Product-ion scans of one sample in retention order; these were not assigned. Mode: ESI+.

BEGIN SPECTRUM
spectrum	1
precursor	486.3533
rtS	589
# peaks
125.0952/109
155.0904/103
177.1621/102
181.0787/109
233.1176/105
262.1100/96
374.2308/482
375.2206/133
484.4103/104
486.3537/1000
END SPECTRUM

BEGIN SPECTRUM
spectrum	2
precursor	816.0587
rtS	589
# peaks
117.0874/213
157.1196/295
175.1301/345
244.1639/454
302.2054/249
563.3714/299
813.5801/418
813.6417/365
814.0766/275
816.0597/1000
END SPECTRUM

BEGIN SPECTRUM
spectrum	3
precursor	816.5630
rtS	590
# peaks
117.0864/505
157.1174/430
186.1208/339
273.1826/337
447.2931/399
505.3301/301
621.4161/326
813.5723/438
814.0869/335
816.5569/1000
END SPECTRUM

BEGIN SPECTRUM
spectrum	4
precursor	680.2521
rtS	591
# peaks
163.0705/46
337.1025/567
338.1039/137
365.1329/1000
366.1365/277
367.1422/35
677.3947/25
677.4525/67
678.4615/28
678.4904/36
END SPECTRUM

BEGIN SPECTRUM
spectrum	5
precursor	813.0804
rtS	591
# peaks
117.0874/575
175.1294/1000
186.1210/452
215.1420/275
233.1721/749
244.1641/374
291.2158/276
389.2461/264
447.2926/366
813.0817/434
END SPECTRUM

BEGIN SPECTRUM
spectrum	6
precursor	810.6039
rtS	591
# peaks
117.0875/509
157.1173/438
175.1295/1000
186.1211/416
215.1413/302
233.1709/855
273.1815/284
283.2623/322
505.3355/265
808.6958/409
END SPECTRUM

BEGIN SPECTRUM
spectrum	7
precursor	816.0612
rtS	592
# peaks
175.1298/209
186.1210/276
244.1628/197
273.1838/212
447.2880/242
505.3300/211
563.3792/195
813.0806/266
813.5807/412
816.0633/1000
END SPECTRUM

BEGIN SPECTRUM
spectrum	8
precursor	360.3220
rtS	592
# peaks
82.9873/30
105.0294/1000
106.0324/184
136.0740/41
163.0702/594
164.0717/27
165.0786/40
195.1569/27
222.1053/38
247.1000/27
END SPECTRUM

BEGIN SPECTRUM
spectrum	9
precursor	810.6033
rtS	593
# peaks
117.0873/770
157.1186/410
175.1304/786
186.1207/404
215.1431/376
233.1724/1000
291.2123/352
447.2904/383
808.6832/481
810.6050/373
END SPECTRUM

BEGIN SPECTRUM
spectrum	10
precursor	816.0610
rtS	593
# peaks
175.1289/459
186.1198/367
447.2975/280
505.3359/273
563.3728/231
621.4178/237
813.0797/259
813.5814/358
813.6342/251
816.0601/1000
END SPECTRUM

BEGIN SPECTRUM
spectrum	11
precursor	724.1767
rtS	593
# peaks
117.0878/472
157.1194/542
233.1750/1000
273.1856/357
349.2534/366
505.3353/467
563.3706/337
621.4194/417
679.4574/525
721.4848/330
END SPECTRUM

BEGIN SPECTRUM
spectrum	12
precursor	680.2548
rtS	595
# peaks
215.1441/29
243.0968/36
337.1018/500
338.1096/132
365.1332/1000
366.1358/258
367.1371/51
677.4677/87
678.4684/44
678.6006/51
END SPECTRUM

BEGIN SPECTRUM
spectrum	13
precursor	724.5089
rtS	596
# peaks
117.0862/1000
157.1214/470
175.1295/691
233.1748/615
389.2433/553
447.2908/728
505.3356/599
563.3730/499
621.4258/482
721.4824/477
END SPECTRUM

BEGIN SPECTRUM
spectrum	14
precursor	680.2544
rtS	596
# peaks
199.1740/31
337.1018/477
338.1042/96
339.1103/36
365.1346/1000
366.1377/254
677.4133/46
677.4730/78
678.4751/30
678.5428/25
END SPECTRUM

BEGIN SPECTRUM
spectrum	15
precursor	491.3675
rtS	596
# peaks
129.0878/43
150.0998/47
165.1598/53
209.1177/85
235.1236/213
332.1908/43
417.3315/49
489.3450/70
489.4164/62
491.3714/1000
END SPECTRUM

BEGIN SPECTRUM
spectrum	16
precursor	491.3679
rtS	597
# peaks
97.0603/56
111.0825/57
116.1000/60
147.1185/60
209.1172/81
209.1886/72
233.1152/56
235.1266/223
489.3662/85
491.3662/1000
END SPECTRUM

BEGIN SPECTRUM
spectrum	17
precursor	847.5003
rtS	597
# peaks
133.0838/155
147.0449/83
163.0735/95
207.1030/82
251.1265/89
337.1025/140
533.3791/1000
534.3822/366
535.3915/97
845.6293/87
END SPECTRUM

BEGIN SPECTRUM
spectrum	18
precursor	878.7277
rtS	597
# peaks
309.2753/1000
310.2775/284
353.3065/263
365.1337/278
493.3533/168
533.3755/858
534.3909/642
535.3861/160
678.5964/202
878.7271/602
END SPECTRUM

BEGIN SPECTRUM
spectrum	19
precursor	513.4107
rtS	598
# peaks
79.0532/42
99.0393/65
147.1143/74
149.0943/49
209.1156/100
227.1200/40
235.1288/40
255.2307/42
457.2887/40
513.4111/1000
END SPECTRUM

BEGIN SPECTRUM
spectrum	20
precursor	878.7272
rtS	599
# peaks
131.0834/117
309.2773/1000
310.2762/114
533.3780/923
534.3794/348
534.4506/93
535.3871/204
562.4064/100
875.6141/142
878.7263/201
END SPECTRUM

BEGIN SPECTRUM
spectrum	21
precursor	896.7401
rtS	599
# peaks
177.1089/125
283.2608/1000
284.2628/285
291.2213/99
309.2389/78
371.2440/67
409.2542/65
415.3393/67
815.5536/71
893.6044/86
END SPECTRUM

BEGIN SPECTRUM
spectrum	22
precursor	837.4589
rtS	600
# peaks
175.1289/164
273.2033/154
309.2770/1000
310.2813/184
833.8900/192
834.6932/317
835.4764/167
835.5779/323
835.6946/254
837.4583/973
END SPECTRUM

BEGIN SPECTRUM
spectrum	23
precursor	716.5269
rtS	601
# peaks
117.0867/268
189.1089/362
227.1247/1000
262.2505/970
263.2505/239
283.2605/283
397.2162/520
415.2327/550
511.3933/398
681.4950/299
END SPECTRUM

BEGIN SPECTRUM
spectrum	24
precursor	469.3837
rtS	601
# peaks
95.0408/43
111.0914/71
119.0781/59
128.0877/57
199.1439/45
233.1803/58
234.1947/45
467.3685/73
467.4460/43
469.3824/1000
END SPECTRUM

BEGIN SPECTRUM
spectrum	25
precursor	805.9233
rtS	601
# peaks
133.0843/318
163.0763/344
177.1077/344
251.1289/233
283.2597/1000
284.2654/165
365.1316/304
471.1427/183
527.2113/316
803.5690/188
END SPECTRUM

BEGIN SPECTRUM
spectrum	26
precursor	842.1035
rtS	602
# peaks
157.1203/327
175.1301/255
233.1733/1000
244.1628/261
291.2173/357
407.2968/492
505.3289/297
838.4653/339
839.6531/909
842.1006/601
END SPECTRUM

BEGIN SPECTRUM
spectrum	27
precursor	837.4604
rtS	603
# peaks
117.0866/99
175.1294/158
215.1624/69
233.1730/192
291.2094/66
309.2760/310
349.2561/78
521.3766/66
835.4822/308
837.4577/1000
END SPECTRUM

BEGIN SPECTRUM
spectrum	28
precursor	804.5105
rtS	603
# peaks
283.2604/1000
284.2635/199
295.0080/151
341.0117/862
359.0231/501
365.1322/250
397.0735/251
415.0794/466
471.1444/219
583.2675/203
END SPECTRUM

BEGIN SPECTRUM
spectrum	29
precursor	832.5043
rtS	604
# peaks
309.2764/869
310.2839/192
351.0642/305
409.2224/187
481.2038/301
537.2686/1000
538.2816/238
639.3349/754
640.3391/221
829.6325/249
END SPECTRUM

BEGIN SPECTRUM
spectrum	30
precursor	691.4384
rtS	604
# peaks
205.0808/201
251.0890/405
252.0880/209
269.1006/574
579.3079/167
631.4235/192
632.4146/189
688.4881/277
689.4667/469
691.4401/1000
END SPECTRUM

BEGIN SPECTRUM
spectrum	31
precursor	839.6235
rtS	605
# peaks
117.0877/368
157.1190/164
175.1289/413
186.1198/236
215.1409/207
233.1713/336
291.2140/354
447.2962/157
837.4607/1000
839.6342/278
END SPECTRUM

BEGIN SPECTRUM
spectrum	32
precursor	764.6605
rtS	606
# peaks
119.0503/68
133.0842/63
147.0459/59
263.1225/36
283.2591/1000
284.2651/182
307.2613/35
337.1011/190
761.5497/70
764.6523/115
END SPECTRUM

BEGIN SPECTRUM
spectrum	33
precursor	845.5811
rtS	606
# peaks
175.1302/419
186.1207/352
215.1407/630
447.2932/353
505.3326/360
563.3706/380
842.1014/637
842.5988/412
843.1113/546
845.5809/1000
END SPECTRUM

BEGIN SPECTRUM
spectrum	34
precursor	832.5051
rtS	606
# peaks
309.2758/786
310.2797/196
351.0695/187
435.1993/173
481.2000/212
537.2661/1000
538.2685/303
639.3328/895
640.3402/279
829.6121/210
END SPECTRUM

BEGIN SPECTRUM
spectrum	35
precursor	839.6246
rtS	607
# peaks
117.0868/195
157.1181/130
175.1299/268
186.1212/126
233.1726/308
244.1629/120
273.1843/120
291.2133/143
837.4596/1000
839.6218/145
END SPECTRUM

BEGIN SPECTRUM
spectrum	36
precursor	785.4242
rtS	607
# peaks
227.1927/61
337.1014/1000
338.1038/123
365.1308/59
471.3069/732
472.3112/169
473.3062/59
782.6020/49
783.5891/237
783.9020/46
END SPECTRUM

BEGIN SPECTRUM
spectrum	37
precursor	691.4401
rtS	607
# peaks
251.0892/255
269.1034/181
377.3333/152
628.4553/245
629.4607/112
631.4270/160
632.4376/132
688.4729/513
689.4778/1000
691.4381/551
END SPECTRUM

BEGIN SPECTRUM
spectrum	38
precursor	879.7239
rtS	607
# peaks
133.0824/157
309.2745/1000
310.2795/350
451.3513/774
452.3561/244
469.3648/255
471.3018/199
875.6090/280
876.6108/241
877.5837/163
END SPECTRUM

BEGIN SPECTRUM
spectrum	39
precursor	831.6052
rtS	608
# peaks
117.0846/229
175.1309/457
233.1712/399
309.2751/245
537.2711/621
611.3434/307
639.3364/1000
640.3378/236
713.4097/216
829.6422/633
END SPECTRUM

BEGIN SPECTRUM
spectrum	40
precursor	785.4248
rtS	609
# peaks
133.0937/168
227.1995/584
337.1032/1000
338.1034/342
365.1412/169
471.3055/914
471.3427/314
472.3060/562
783.5434/306
783.5935/476
END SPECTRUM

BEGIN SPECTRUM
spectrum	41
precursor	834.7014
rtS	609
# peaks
115.0714/199
117.0869/253
175.1319/178
291.2130/155
309.2767/1000
310.2802/211
537.2667/342
831.5743/269
832.5832/157
834.7014/224
END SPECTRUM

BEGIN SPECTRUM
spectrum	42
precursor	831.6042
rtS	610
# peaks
117.0886/415
233.1742/500
309.2755/1000
349.2527/309
407.2961/301
639.3373/537
739.4324/304
827.6095/275
829.5758/410
829.6319/847
END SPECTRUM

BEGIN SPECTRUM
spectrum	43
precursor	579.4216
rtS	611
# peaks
179.1283/68
185.1487/92
211.0894/137
211.1670/76
295.1993/82
307.1917/78
576.4224/125
577.4134/243
577.5201/86
579.4207/1000
END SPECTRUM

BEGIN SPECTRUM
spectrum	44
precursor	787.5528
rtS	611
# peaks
227.1960/107
309.2771/793
310.2782/118
337.1018/419
365.1328/265
445.2288/129
471.3062/131
471.3406/176
785.6055/550
787.5516/1000
END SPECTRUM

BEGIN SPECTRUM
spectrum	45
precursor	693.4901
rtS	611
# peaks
183.0970/162
251.0877/427
269.0980/183
325.2719/352
337.1005/163
409.2128/187
690.4836/277
691.4479/634
691.5069/445
693.4919/1000
END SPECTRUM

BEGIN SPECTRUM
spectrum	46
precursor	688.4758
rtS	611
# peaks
227.1236/108
251.0902/229
269.0970/146
283.2516/116
323.2549/120
369.2173/112
628.4595/107
686.4565/222
686.4966/112
688.4728/1000
END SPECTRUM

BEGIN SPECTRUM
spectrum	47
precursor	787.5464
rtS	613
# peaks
309.2755/858
337.1036/192
365.1321/183
445.2336/101
471.3053/192
473.3596/125
783.5986/185
784.5998/183
785.6108/677
787.5492/1000
END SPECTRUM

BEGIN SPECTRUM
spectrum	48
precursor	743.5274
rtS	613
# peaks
133.0860/71
227.1941/83
260.2387/121
309.2773/449
337.1034/87
365.1342/109
465.3821/97
740.5605/152
741.5742/442
743.5330/1000
END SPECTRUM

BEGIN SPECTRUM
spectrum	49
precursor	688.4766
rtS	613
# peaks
251.0885/198
269.0970/157
277.2124/169
323.2582/210
576.3432/149
628.4411/174
685.4793/159
685.5192/320
686.4500/347
688.4738/1000
END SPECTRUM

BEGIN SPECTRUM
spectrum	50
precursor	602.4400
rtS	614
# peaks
207.0607/491
225.0734/711
226.0838/163
281.1378/187
317.1724/459
318.1740/327
345.1986/228
490.3133/198
600.4225/406
602.4346/1000
END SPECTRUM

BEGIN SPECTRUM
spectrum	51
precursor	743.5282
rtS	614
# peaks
283.1847/54
309.2764/375
310.2786/62
337.1023/230
398.3897/77
678.5963/70
739.5546/119
740.5663/116
741.5826/564
743.5258/1000
END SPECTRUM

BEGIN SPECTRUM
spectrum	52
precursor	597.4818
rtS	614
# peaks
149.0945/190
192.1349/167
225.0738/484
264.1203/622
265.1228/185
282.1328/292
317.1715/1000
345.2005/213
595.4115/189
595.4496/371
END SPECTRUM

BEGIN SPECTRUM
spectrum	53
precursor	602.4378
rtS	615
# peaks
207.0602/133
225.0747/466
283.2616/178
297.2734/133
317.1688/1000
318.1730/329
319.1873/239
365.1359/152
600.4286/181
602.4414/925
END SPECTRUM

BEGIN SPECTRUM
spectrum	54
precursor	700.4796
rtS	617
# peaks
262.2513/176
309.2791/181
311.2941/164
320.1512/150
417.2216/119
640.4586/86
696.5525/96
697.5499/390
698.5583/164
700.4833/1000
END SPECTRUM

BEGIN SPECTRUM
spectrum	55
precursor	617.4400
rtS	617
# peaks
247.1470/67
269.2439/109
333.1662/236
334.1592/79
335.1788/135
335.2141/147
341.1962/69
614.4053/77
615.4353/190
617.4371/1000
END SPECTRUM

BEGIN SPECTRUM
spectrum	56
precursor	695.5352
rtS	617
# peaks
227.1967/370
262.2497/318
302.1340/138
320.1469/539
321.1579/270
359.2282/137
692.5100/160
693.4753/319
693.5234/273
695.5427/1000
END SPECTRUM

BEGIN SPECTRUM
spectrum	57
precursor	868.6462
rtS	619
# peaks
99.0777/307
117.0856/602
175.1303/1000
186.1189/337
233.1714/542
270.7057/304
563.3823/314
737.5039/314
866.7014/316
868.6401/459
END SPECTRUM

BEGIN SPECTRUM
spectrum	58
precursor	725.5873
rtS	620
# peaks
117.0862/204
175.1311/305
233.1718/182
283.2631/104
447.2876/244
505.3332/193
563.3718/113
679.4673/119
723.5656/108
725.5856/1000
END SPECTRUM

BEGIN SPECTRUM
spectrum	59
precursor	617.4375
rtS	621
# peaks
81.0635/36
255.2251/34
311.2863/73
331.1481/70
333.1648/354
334.1673/60
390.1878/49
614.4334/108
615.4260/144
617.4385/1000
END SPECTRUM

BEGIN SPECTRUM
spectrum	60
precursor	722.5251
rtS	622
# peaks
117.0871/188
175.1284/354
215.1394/123
233.1723/357
283.2602/1000
284.2615/302
411.3579/113
447.2881/192
719.5109/153
720.6320/875
END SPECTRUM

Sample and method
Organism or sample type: Homo sapiens
Acquired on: maXis
Study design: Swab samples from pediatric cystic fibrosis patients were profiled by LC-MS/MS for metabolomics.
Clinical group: pediatric cystic fibrosis
Method: maXis LC-MS/MS
Data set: Pediatric CF samples
Keywords: Cystic fibrosis, pediatric
